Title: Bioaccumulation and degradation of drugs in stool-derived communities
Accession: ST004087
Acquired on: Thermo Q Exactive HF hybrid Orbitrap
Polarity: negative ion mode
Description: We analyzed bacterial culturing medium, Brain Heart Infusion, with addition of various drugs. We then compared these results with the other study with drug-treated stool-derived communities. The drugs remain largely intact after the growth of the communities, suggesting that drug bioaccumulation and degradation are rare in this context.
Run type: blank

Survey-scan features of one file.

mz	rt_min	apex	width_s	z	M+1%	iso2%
502.7613	3.17	4.5e4	7	-	-	-
104.9272	3.17	3.8e4	6	-	-	-
556.7437	3.17	3.0e4	4	-	-	-
100.9039	3.17	3.0e4	6	-	-	-
168.8865	3.17	2.7e4	9	-	-	-
552.7239	3.17	2.5e4	5	-	-	-
213.8844	3.17	2.4e4	4	-	-	-
351.8539	3.17	2.0e4	3	-	-	-
144.9426	3.18	2.1e5	30	-	-	-
384.8461	3.18	6.4e4	15	-	-	-
180.9185	3.18	5.6e4	20	-	-	-
338.8405	3.18	3.3e4	14	-	-	-
174.8644	3.18	3.1e4	19	-	-	-
309.8661	3.18	2.6e4	4	-	-	-
277.0118	3.18	2.3e4	16	-	-	-
440.7611	3.18	2.3e4	5	-	-	-
300.8317	3.18	2.2e4	9	-	-	-
348.8595	3.18	1.5e5	24	-	-	-
126.8802	3.18	1.4e5	19	-	-	-
353.8491	3.18	1.4e5	18	-	-	-
554.7196	3.18	9.2e4	6	-	-	-
159.8862	3.18	8.9e4	26	-	-	-
417.8549	3.18	3.9e4	7	-	-	-
231.8711	3.18	3.8e4	15	-	-	-
324.8349	3.18	3.5e4	13	-	-	-
622.7070	3.18	3.1e4	15	-	-	-
320.8644	3.18	2.9e4	26	-	-	-
472.7611	3.18	2.5e4	9	-	-	-
408.7889	3.19	7.9e4	16	-	-	-
466.7961	3.19	2.9e4	21	-	-	-
438.8566	3.19	2.2e4	8	-	-	-
342.8248	3.19	1.6e5	22	-	-	-
476.7765	3.19	8.8e4	19	-	-	-
289.8856	3.19	3.1e4	16	-	-	-
286.9092	3.19	2.5e4	8	-	-	-
89.9249	3.19	2.1e4	12	-	-	-
274.8591	3.19	2.0e4	6	-	-	-
100.9526	3.20	5.6e4	17	-	-	-
152.9039	3.20	5.2e4	16	-	-	-
205.9230	3.20	4.7e4	15	-	-	-
483.7913	3.20	3.1e4	5	-	-	-
240.9039	3.20	2.3e4	12	-	-	-
346.8644	3.20	2.3e4	14	-	-	-
98.9060	3.20	8.8e4	17	-	-	-
92.9191	3.20	7.0e4	12	-	-	-
288.9359	3.20	3.2e4	18	-	-	-
343.8202	3.20	3.1e4	13	-	-	-
122.8934	3.20	2.6e4	5	-	-	-
259.0012	3.20	2.2e4	6	-	-	-
190.9741	3.21	6.8e4	3	-	-	-
358.8462	3.21	5.9e4	13	-	-	-
484.7903	3.21	5.0e4	11	-	-	-
402.8509	3.21	3.4e4	14	-	-	-
316.8013	3.21	2.9e4	20	-	-	-
240.8706	3.21	2.4e4	3	-	-	-
378.8463	3.21	2.1e4	9	-	-	-
109.0399	3.21	2.1e4	2	-	-	-
275.9062	3.21	2.0e5	40	-	-	-
404.8464	3.21	1.9e5	26	-	-	-
326.8302	3.21	1.7e5	17	-	-	-
153.8993	3.21	1.6e5	19	-	-	-
128.8773	3.21	1.1e5	17	-	-	-
410.8121	3.21	6.8e4	23	-	-	-
91.0055	3.21	5.6e4	3	-	-	-
325.8537	3.21	3.9e4	16	-	-	-
355.8498	3.21	3.2e4	14	-	-	-
168.0297	3.21	3.2e4	25	-	-	-
352.8538	3.21	3.1e4	23	-	-	-
324.8460	3.21	2.4e4	12	-	-	-
578.7250	3.21	2.3e4	2	-	-	-
198.9664	3.21	2.1e4	5	-	-	-
518.8321	3.21	2.0e4	3	-	-	-
87.9244	3.22	1.1e5	28	-	-	-
337.8613	3.22	1.1e5	17	-	-	-
91.0194	3.22	7.2e4	3	-	-	-
155.8964	3.22	4.9e4	20	-	-	-
319.8564	3.22	3.2e4	2	-	-	-
508.8049	3.22	3.1e4	13	-	-	-
184.8893	3.22	2.8e4	21	-	-	-
474.7815	3.22	2.6e4	14	-	-	-
110.0239	3.22	2.5e4	17	-	-	-
164.0348	3.22	2.3e4	5	-	-	-
118.0291	3.22	2.2e4	11	-	-	-
305.8608	3.22	2.2e4	15	-	-	-
112.0397	3.22	2.1e4	13	-	-	-
377.0059	3.22	2.0e4	3	-	-	-
199.8865	3.22	1.8e5	21	-	-	-
376.8515	3.22	6.8e4	13	-	-	-
456.8616	3.22	3.3e4	12	-	-	-
158.8925	3.22	2.0e4	3	-	-	-
175.9590	3.23	7.4e4	11	-	-	-
318.8912	3.23	5.7e4	9	-	-	-
340.8542	3.23	4.6e4	11	-	-	-
126.9042	3.23	2.4e4	16	-	-	-
182.8962	3.24	1.8e5	16	-	-	-
388.8742	3.24	1.3e5	12	-	-	-
335.8913	3.24	1.1e5	14	-	-	-
307.8562	3.24	1.1e5	26	-	-	-
103.9194	3.24	8.7e4	26	-	-	-
450.8436	3.24	6.0e4	8	-	-	-
250.8842	3.24	5.6e4	11	-	-	-
321.8892	3.24	5.1e4	11	-	-	-
257.9137	3.24	4.9e4	13	-	-	-
190.9176	3.24	4.4e4	8	-	-	-
538.7469	3.24	3.9e4	9	-	-	-
468.8180	3.24	2.9e4	10	-	-	-
612.7477	3.24	2.6e4	7	-	-	-
231.9247	3.24	2.1e4	6	-	-	-
225.8972	3.24	1.8e5	26	-	-	-
172.8674	3.24	1.6e5	17	-	-	-
190.9764	3.24	8.2e4	9	-	-	-
277.8768	3.24	5.2e4	11	-	-	-
394.8397	3.24	3.6e4	13	-	-	-
303.9137	3.24	3.4e4	29	-	-	-
538.7810	3.24	2.7e4	12	-	-	-
353.8961	3.24	2.5e4	16	-	-	-
168.8750	3.24	2.2e4	13	-	-	-
89.0388	3.24	2.0e4	16	-	-	-
170.8703	3.25	2.2e5	21	-	-	-
248.8871	3.25	1.6e5	22	-	-	-
275.8799	3.25	9.8e4	29	-	-	-
138.9061	3.25	8.5e4	16	-	-	-
337.8766	3.25	4.1e4	11	-	-	-
176.9599	3.25	3.5e4	8	-	-	-
208.9169	3.25	3.2e4	1	-	-	-
179.9358	3.25	3.1e4	13	-	-	-
100.9041	3.25	3.0e4	4	-	-	-
176.9226	3.25	2.7e4	18	-	-	-
456.7889	3.25	2.6e4	7	-	-	-
94.9162	3.25	2.4e4	7	-	-	-
275.9186	3.25	2.4e4	6	-	-	-
61.9883	3.25	2.1e4	4	-	-	-
484.7712	3.25	2.1e4	5	-	-	-
283.9133	3.25	2.0e4	4	-	-	-
466.8169	3.26	2.2e5	11	-	-	-
163.9282	3.26	2.0e5	16	-	-	-
242.9436	3.26	1.4e5	15	-	-	-
326.8526	3.26	7.8e4	11	-	-	-
145.9300	3.26	6.7e4	21	-	-	-
534.8045	3.26	5.9e4	12	-	-	-
178.9038	3.26	3.9e4	16	-	-	-
104.9272	3.26	3.7e4	5	-	-	-
306.8686	3.26	3.6e4	19	-	-	-
246.8863	3.26	3.6e4	7	-	-	-
405.8486	3.26	2.4e4	10	-	-	-
111.0080	3.26	2.4e4	5	-	-	-
638.7066	3.26	2.2e4	11	-	-	-
135.9013	3.26	2.1e4	6	-	-	-
227.8943	3.26	6.1e4	25	-	-	-
304.9143	3.26	6.1e4	6	-	-	-
209.9268	3.26	6.0e4	9	-	-	-
189.8886	3.26	2.0e4	3	-	-	-
464.8216	3.27	3.8e4	10	-	-	-
146.9069	3.27	3.6e4	4	-	-	-
113.3231	3.27	2.5e4	2	-	-	-
178.9485	3.27	4.8e4	10	-	-	-
205.9356	3.27	2.8e4	12	-	-	-
324.8805	3.27	2.7e4	10	-	-	-
124.0396	3.27	2.6e4	16	-	-	-
248.9095	3.27	2.4e4	8	-	-	-
226.9274	3.28	6.5e4	12	-	-	-
310.9312	3.28	3.1e4	25	-	-	-
327.8588	3.28	2.8e4	4	-	-	-
134.9138	3.28	2.4e4	10	-	-	-
141.0551	3.28	2.3e4	31	-	-	-
318.8705	3.28	2.2e4	2	-	-	-
190.8787	3.28	7.9e4	2	-	-	-
191.9458	3.28	4.5e4	20	-	-	-
472.7828	3.28	3.8e4	8	-	-	-
164.9267	3.28	3.3e4	9	-	-	-
174.9122	3.28	3.2e4	9	-	-	-
322.8877	3.28	2.9e4	9	-	-	-
129.0379	3.28	2.3e4	2	-	-	-
328.8271	3.29	5.6e4	13	-	-	-
190.9381	3.29	3.6e4	4	-	-	-
199.8983	3.29	3.3e4	27	-	-	-
222.9133	3.29	2.9e4	18	-	-	-
372.9010	3.29	2.5e4	3	-	-	-
165.0553	3.29	2.1e4	5	-	-	-
100.9039	3.30	2.7e4	2	-	-	-
207.9126	3.30	2.2e4	4	-	-	-
232.9446	3.30	2.0e4	3	-	-	-
488.7548	3.30	2.0e4	6	-	-	-
113.0072	3.30	2.0e5	1	-	-	-
146.9605	3.30	7.4e4	11	-	-	-
152.0347	3.30	3.0e4	3	-	-	-
300.8315	3.30	2.6e4	2	-	-	-
310.8582	3.31	4.5e4	14	-	-	-
105.9351	3.31	4.7e4	11	-	-	-
123.9457	3.31	2.8e4	26	-	-	-
92.9281	3.31	2.4e4	3	-	-	-
191.9280	3.32	7.8e4	20	-	-	-
123.9012	3.32	7.3e4	20	-	-	-
298.8351	3.32	3.9e4	15	-	-	-
556.7429	3.32	3.2e4	4	-	-	-
405.8486	3.32	2.5e4	4	-	-	-
108.9348	3.32	2.4e4	8	-	-	-
406.7936	3.32	2.3e4	4	-	-	-
156.0119	3.32	2.1e4	7	-	-	-
198.8897	3.32	2.0e4	3	-	-	-
